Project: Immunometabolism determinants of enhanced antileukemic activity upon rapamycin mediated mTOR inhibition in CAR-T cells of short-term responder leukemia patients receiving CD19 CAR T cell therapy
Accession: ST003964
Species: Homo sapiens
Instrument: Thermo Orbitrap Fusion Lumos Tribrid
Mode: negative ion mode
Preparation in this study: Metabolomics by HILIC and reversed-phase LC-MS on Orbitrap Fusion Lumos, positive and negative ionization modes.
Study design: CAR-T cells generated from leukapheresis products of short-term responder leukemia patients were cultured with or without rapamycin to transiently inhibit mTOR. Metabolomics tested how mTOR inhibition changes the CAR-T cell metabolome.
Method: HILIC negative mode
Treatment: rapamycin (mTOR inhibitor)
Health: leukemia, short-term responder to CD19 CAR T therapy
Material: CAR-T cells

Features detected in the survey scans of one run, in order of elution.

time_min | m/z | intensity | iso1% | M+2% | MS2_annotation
1.07 | 224.028 | 2.3e6 | 8 | 6 |
1.07 | 225.025 | 1.8e6 | - | - |
1.07 | 119.035 | 1.2e6 | - | - |
1.07 | 653.302 | 1.2e6 | 41 | 7 |
1.07 | 501.416 | 1.0e6 | 32 | - |
1.07 | 395.244 | 8.9e5 | 22 | - |
1.07 | 535.187 | 8.0e5 | 24 | - |
1.08 | 445.353 | 3.9e6 | 28 | 4 |
1.08 | 473.385 | 3.1e6 | 30 | 4 | C27H53O6-
1.08 | 596.526 | 1.4e6 | 46 | 16 |
1.08 | 393.374 | 8.7e5 | 38 | - |
1.08 | 73.030 | 8.4e5 | - | - |
1.08 | 395.390 | 8.1e5 | 25 | - |
1.08 | 536.505 | 8.1e5 | 40 | 15 |
1.08 | 371.066 | 5.8e5 | 27 | 19 |
1.09 | 365.342 | 2.7e6 | 21 | - | C24H45O2-
1.09 | 367.358 | 1.8e6 | 26 | - |
1.09 | 219.103 | 6.6e5 | - | - |
1.10 | 339.327 | 1.5e6 | 25 | - |
1.10 | 89.024 | 1.4e6 | - | - | C3H5O3-
1.11 | 417.322 | 2.5e8 | 26 | 4 | C23H45O6-
1.11 | 400.307 | 1.9e7 | 25 | 4 |
1.11 | 311.296 | 3.1e6 | 19 | - |
1.11 | 337.311 | 6.6e5 | 21 | - |
1.12 | 283.264 | 1.6e8 | 20 | 2 | C18H35O2-
1.12 | 281.249 | 8.5e6 | 19 | 11 |
1.12 | 641.573 | 6.3e6 | 39 | 9 |
1.12 | 329.249 | 3.1e6 | 24 | - | C22H33O2-
1.12 | 331.264 | 2.7e6 | 25 | - |
1.12 | 269.249 | 2.5e6 | 16 | - |
1.12 | 305.249 | 2.3e6 | 18 | - |
1.12 | 403.307 | 1.4e6 | 22 | - |
1.12 | 261.134 | 1.3e6 | 11 | - |
1.12 | 309.280 | 1.1e6 | 16 | - |
1.12 | 239.129 | 1.0e6 | 13 | - |
1.12 | 251.096 | 9.7e5 | 16 | - |
1.12 | 297.280 | 8.9e5 | 18 | - |
1.12 | 365.267 | 8.7e5 | - | - |
1.12 | 526.260 | 8.6e5 | - | - |
1.12 | 307.264 | 7.4e5 | 20 | - |
1.12 | 291.200 | 5.5e5 | - | - |
1.13 | 255.233 | 7.1e7 | 17 | 1 |
1.13 | 389.291 | 3.3e7 | 23 | 3 |
1.13 | 158.939 | 1.3e7 | - | - |
1.13 | 303.233 | 6.4e6 | 23 | - |
1.13 | 613.542 | 4.9e6 | 39 | 8 | C37H73O6-
1.13 | 327.233 | 2.4e6 | 27 | - |
1.13 | 372.276 | 1.4e6 | 20 | - |
1.13 | 279.233 | 1.4e6 | 23 | - |
1.13 | 669.164 | 6.3e5 | 24 | - |
1.14 | 431.301 | 7.2e6 | 24 | - | C23H43O7-
1.14 | 393.278 | 5.2e6 | 25 | 31 |
1.14 | 119.035 | 1.2e6 | - | - |
1.14 | 241.217 | 9.2e5 | - | - |
1.14 | 365.246 | 8.5e5 | - | - |
1.14 | 253.217 | 6.4e5 | 23 | 75 |
1.14 | 697.469 | 5.4e5 | 48 | - |
1.15 | 297.243 | 8.3e6 | 19 | - |
1.15 | 239.093 | 3.3e6 | 13 | - |
1.15 | 151.113 | 2.9e6 | 11 | - |
1.15 | 195.103 | 1.9e6 | 12 | - |
1.15 | 413.198 | 1.5e6 | 30 | - |
1.15 | 227.202 | 1.2e6 | 12 | - |
1.15 | 211.098 | 7.9e5 | - | - |
1.15 | 353.152 | 7.5e5 | 23 | - |
1.15 | 337.236 | 6.8e5 | - | - |
1.15 | 311.259 | 6.5e5 | 21 | - |
1.15 | 414.287 | 6.1e5 | 19 | - |
1.15 | 669.438 | 5.5e5 | 42 | - |
1.15 | 83.014 | 5.4e5 | - | - |
1.16 | 473.218 | 1.0e7 | 26 | 5 |
1.16 | 165.041 | 5.0e6 | 4 | 6 |
1.16 | 269.212 | 3.3e6 | 17 | - | C16H29O3-
1.16 | 653.302 | 3.0e6 | 36 | 10 |
1.16 | 446.150 | 2.5e6 | 22 | - |
1.16 | 225.062 | 1.4e6 | - | - |
1.16 | 277.182 | 1.3e6 | 15 | - |
1.16 | 283.228 | 8.3e5 | - | - |
1.16 | 149.010 | 6.0e5 | - | - |
1.17 | 116.929 | 1.9e7 | - | - |
1.17 | 299.259 | 7.3e6 | 18 | - |
1.17 | 182.989 | 6.4e6 | - | - | C3HF6O2-
1.17 | 117.929 | 2.2e6 | - | - |
1.17 | 311.223 | 2.0e6 | 19 | - |
1.17 | 461.349 | 1.8e6 | 26 | - |
1.17 | 172.958 | 1.2e6 | - | - |
1.17 | 255.197 | 1.1e6 | 17 | - |
1.17 | 241.181 | 1.0e6 | - | - |
1.17 | 114.934 | 9.5e5 | - | - |
1.17 | 156.945 | 8.9e5 | - | - |
1.17 | 138.020 | 6.5e5 | - | - |
1.17 | 118.927 | 5.4e5 | - | - |
1.17 | 158.939 | 1.9e7 | 1 | 2 |
1.17 | 433.317 | 6.7e6 | 26 | 5 |
1.17 | 159.939 | 2.0e6 | 11 | - |
1.17 | 271.228 | 1.7e6 | 18 | - |
1.17 | 421.155 | 1.6e6 | - | - |
1.17 | 428.184 | 1.3e6 | 34 | 8 |
1.17 | 227.165 | 9.8e5 | - | - |
1.17 | 283.192 | 8.4e5 | - | - |
1.17 | 213.150 | 8.1e5 | - | - |
1.17 | 99.926 | 7.8e5 | - | - |
1.17 | 409.273 | 6.3e5 | - | - |
1.18 | 293.176 | 2.0e7 | 20 | 2 |
1.18 | 445.200 | 1.1e7 | 22 | 4 |
1.18 | 236.105 | 4.9e6 | 12 | - |
1.18 | 221.155 | 3.4e6 | 13 | - |
1.18 | 309.171 | 3.1e6 | 18 | - | C17H25O5-
1.18 | 355.168 | 2.2e6 | 18 | - |
1.18 | 277.145 | 1.3e6 | - | - |
1.18 | 220.147 | 1.0e6 | - | - |
1.18 | 385.179 | 9.7e5 | 20 | - |
1.18 | 121.030 | 6.8e5 | - | - |
1.18 | 242.176 | 6.8e5 | - | - |
1.18 | 313.239 | 6.0e5 | - | - |
1.18 | 129.056 | 5.9e5 | - | - |
1.19 | 491.359 | 2.1e6 | 31 | - |
1.19 | 401.041 | 1.6e6 | 11 | - |
1.19 | 299.026 | 1.4e6 | 21 | 12 |
1.19 | 747.518 | 6.7e5 | - | - |
1.19 | 171.103 | 6.6e5 | - | - |
1.19 | 225.008 | 6.1e5 | - | - |
1.19 | 149.061 | 6.0e5 | - | - |
1.19 | 411.239 | 5.4e5 | 25 | - |
1.20 | 722.514 | 2.2e6 | 45 | 16 | C41H74NO7P [M-H]-
1.20 | 750.544 | 2.0e6 | 43 | 15 | C43H78NO7P [M-H]-
1.20 | 748.528 | 1.7e6 | 48 | - | C43H76NO7P [M-H]-
1.20 | 73.030 | 9.9e5 | - | - |
1.20 | 746.514 | 7.1e5 | - | - |
1.20 | 774.544 | 6.7e5 | 61 | - |
1.21 | 766.540 | 1.7e6 | 47 | 24 |
1.21 | 792.576 | 7.6e5 | 49 | 30 |
1.21 | 744.555 | 7.1e5 | 43 | 12 |
1.21 | 101.934 | 5.2e5 | - | - |
1.22 | 156.912 | 5.7e5 | - | - |
1.25 | 134.895 | 7.9e5 | - | - |
1.25 | 93.009 | 6.6e5 | - | - | C4HN2O-
1.27 | 131.944 | 5.2e5 | 8 | - |
1.28 | 100.934 | 5.5e6 | - | - |
1.28 | 130.944 | 4.4e6 | - | - |
1.28 | 115.921 | 2.4e6 | - | - |
1.28 | 132.923 | 1.2e6 | - | - |
1.28 | 134.047 | 8.5e5 | 6 | - |
1.28 | 101.934 | 6.6e5 | - | - |
1.29 | 761.582 | 9.3e5 | 43 | 19 |
1.29 | 239.033 | 6.1e5 | 8 | - |
1.31 | 341.966 | 5.2e5 | 16 | - |
1.33 | 155.002 | 1.9e6 | - | - |
1.35 | 112.986 | 2.1e7 | 2 | - | C2F3O2-
1.35 | 339.200 | 1.5e6 | 18 | 5 |
1.35 | 93.009 | 1.3e6 | - | - | C4HN2O-
1.36 | 325.184 | 5.0e6 | 19 | 4 |
1.37 | 311.169 | 4.9e6 | 19 | 5 | C17H27O3S-
1.37 | 119.017 | 1.6e6 | - | - |
1.37 | 179.038 | 7.9e5 | - | - |
1.39 | 297.153 | 2.3e6 | 17 | 5 | C16H25O3S-
1.39 | 740.525 | 6.5e5 | 42 | - | C41H76NO8P [M-H]-
1.40 | 251.096 | 7.8e5 | 9 | 5 | C10H19O5S-
1.42 | 155.002 | 2.0e6 | 3 | - |
1.46 | 277.181 | 7.7e5 | 16 | - |
1.47 | 158.939 | 7.2e6 | - | - |
1.48 | 73.030 | 8.5e5 | - | - |
1.50 | 155.002 | 2.0e6 | - | - |
1.50 | 117.929 | 1.0e6 | - | - |
1.50 | 85.004 | 1.3e6 | - | - | C2HN2O2-
1.50 | 299.259 | 1.2e6 | 21 | - |
1.50 | 242.176 | 6.1e5 | 13 | - |
1.51 | 93.009 | 9.2e5 | - | - | C4HN2O-
1.52 | 155.002 | 2.0e6 | - | - |
1.53 | 297.243 | 1.0e6 | 17 | - |
1.53 | 73.030 | 6.4e5 | - | - |
1.53 | 94.981 | 5.8e5 | - | - |
1.55 | 287.994 | 4.4e7 | 19 | 2 |
1.55 | 195.049 | 9.4e5 | - | - |
1.55 | 271.228 | 8.1e5 | 16 | - | C16H31O3-
1.55 | 114.934 | 7.6e5 | - | - |
1.55 | 243.010 | 6.4e5 | - | - |
1.55 | 213.150 | 6.0e5 | 12 | - |
1.56 | 283.264 | 1.7e7 | 20 | 2 |
1.56 | 116.929 | 1.6e7 | 0 | 3 |
1.56 | 255.233 | 1.1e7 | 18 | 2 |
1.56 | 182.989 | 8.0e6 | 3 | - | C3HF6O2-
1.56 | 286.000 | 2.3e6 | 8 | 7 |
1.56 | 117.929 | 1.8e6 | 8 | - |
1.56 | 269.212 | 8.9e5 | 17 | - | C16H29O3-
1.56 | 130.944 | 7.8e5 | - | - |
1.56 | 227.202 | 5.6e5 | 16 | - |
1.57 | 245.984 | 5.3e5 | - | - |
1.58 | 293.176 | 7.2e6 | 18 | 2 | C17H25O4-
1.58 | 199.134 | 6.9e5 | 15 | - |
1.59 | 158.939 | 1.1e7 | 2 | 2 |
1.59 | 159.939 | 1.3e6 | - | - |
1.59 | 156.945 | 5.5e5 | - | - |
1.60 | 199.007 | 1.8e6 | 8 | 5 | C8H7O4S-
1.60 | 73.030 | 1.0e6 | - | - |
1.60 | 115.004 | 5.9e5 | - | - | C4H3O4-
1.61 | 309.171 | 7.5e5 | 18 | - |
1.61 | 185.118 | 6.5e5 | 11 | - |
1.62 | 171.103 | 1.6e6 | 11 | - | C9H15O3-
1.62 | 236.105 | 1.4e6 | 13 | - |
